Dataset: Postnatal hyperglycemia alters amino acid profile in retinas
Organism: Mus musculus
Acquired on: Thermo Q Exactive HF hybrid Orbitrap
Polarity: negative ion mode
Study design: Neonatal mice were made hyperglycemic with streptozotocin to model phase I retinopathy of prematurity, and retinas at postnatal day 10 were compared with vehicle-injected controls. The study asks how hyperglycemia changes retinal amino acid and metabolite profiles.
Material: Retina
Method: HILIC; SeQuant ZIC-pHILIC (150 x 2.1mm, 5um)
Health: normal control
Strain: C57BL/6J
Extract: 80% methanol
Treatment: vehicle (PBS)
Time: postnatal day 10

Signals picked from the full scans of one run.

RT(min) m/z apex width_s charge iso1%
3.28 236.0921 2.2e5 6 - -
3.28 202.1074 1.3e5 7 - -
3.31 112.9840 3.4e8 16 1 2
3.31 68.9944 2.0e7 16 1 1
3.31 226.9776 2.5e6 12 - -
3.31 146.0235 2.4e5 17 - -
3.34 112.9620 3.5e6 9 1 2
3.34 69.0051 2.2e5 14 - -
3.36 174.9848 5.0e6 17 1 3
3.36 113.0058 3.2e6 7 1 2
3.36 69.0047 2.5e5 13 - -
3.36 213.9629 2.3e5 12 - -
3.36 222.0256 1.5e5 13 - -
3.36 222.8733 1.3e5 15 - -
3.39 188.9383 2.1e5 142 - -
3.39 162.9589 1.8e5 145 - -
3.39 227.9810 1.2e5 13 - -
3.39 122.9663 1.1e5 137 - -
3.41 107.0351 3.9e6 7 - -
3.41 131.0350 6.5e5 8 - -
3.41 133.0506 4.4e5 7 - -
3.41 108.0191 2.9e5 11 - -
3.41 159.0664 2.8e5 8 - -
3.41 68.9843 1.9e5 15 - -
3.41 90.0085 1.9e5 12 - -
3.41 146.0711 1.3e5 8 - -
3.41 135.0664 1.3e5 13 - -
3.43 113.0060 2.5e6 8 1 3
3.43 145.0507 7.9e5 5 1 9
3.43 136.0503 4.1e5 7 - -
3.43 92.0242 3.7e5 8 - -
3.43 148.0503 3.0e5 5 - -
3.43 157.0507 3.0e5 8 - -
3.43 134.0347 2.0e5 19 - -
3.43 202.0282 1.6e5 18 - -
3.43 161.0457 1.2e5 12 - -
3.43 135.0439 1.1e5 23 - -
3.45 112.9624 2.5e6 7 - -
3.45 169.0971 1.1e5 34 - -
3.50 113.0059 1.6e6 8 - -
3.50 137.0231 1.9e5 18 - -
3.56 150.0007 6.9e5 15 1 8
3.56 112.9628 6.7e5 4 - -
3.56 121.0282 6.4e5 13 1 7
3.56 228.9311 1.6e5 132 - -
3.61 148.9997 1.2e5 16 - -
3.72 165.9778 2.7e6 14 1 6
3.74 82.0398 2.6e5 107 - -
3.74 111.0551 1.4e5 33 - -
3.81 89.0231 1.3e6 25 1 2
3.88 109.0394 6.9e5 107 - -
3.88 91.0288 3.8e5 107 - -
3.88 92.0242 3.4e5 101 - -
3.95 115.0388 1.4e5 37 1 5
4.07 134.0459 3.2e5 29 1 5
4.07 114.9350 2.3e5 34 - -
4.12 121.0282 1.2e5 9 - -
4.14 101.0595 1.3e5 53 - -
4.19 190.0533 1.5e5 42 - -
4.28 121.0282 1.9e5 13 1 6
4.36 131.0350 2.8e5 27 - -
4.43 121.0394 8.5e5 18 1 6
4.43 241.0823 1.9e5 25 1 11
4.43 121.0283 1.8e5 9 - -
4.45 125.0343 3.2e5 27 - -
4.54 131.0350 2.4e5 5 - -
4.54 121.0282 1.1e5 8 - -
4.60 131.0350 2.6e5 42 - -
4.76 151.0501 1.7e5 20 1 7
4.99 166.0531 5.0e5 394 - -
5.06 87.0439 1.3e5 30 - -
5.17 133.9904 9.1e5 18 1 3
5.19 85.0283 1.1e5 25 - -
5.26 227.0666 3.4e5 18 1 9
5.29 177.0216 2.1e5 21 1 6
5.39 394.0921 2.2e5 13 1 12
5.41 204.0657 1.3e5 20 1 12
5.50 166.0167 4.9e6 19 1 4
5.50 339.9826 1.3e5 17 - -
5.57 111.0187 6.2e5 35 1 4
5.61 433.1142 3.6e5 12 1 15
5.73 103.0388 4.9e5 20 1 3
5.73 328.0635 1.9e5 26 - -
5.75 131.0351 2.4e5 12 - -
5.77 329.0846 3.1e5 26 1 12
5.79 302.0656 1.3e5 22 1 11
5.81 134.0458 9.6e6 24 1 5
5.81 266.0889 1.8e6 24 1 10
5.81 533.1861 4.8e5 18 1 19
5.81 288.0710 2.6e5 24 1 11
5.86 135.0430 1.4e5 22 1 7
5.88 189.0329 2.8e5 22 1 7
5.88 87.0075 2.5e5 18 1 3
5.88 350.0714 2.3e5 25 - -
5.92 399.1087 1.3e5 18 1 15
5.94 132.0112 4.4e5 18 - -
5.96 485.1999 1.8e5 16 1 19
5.99 136.0183 2.3e5 18 - -
6.05 110.9745 2.2e5 13 - -
6.07 218.1025 2.4e6 24 1 9
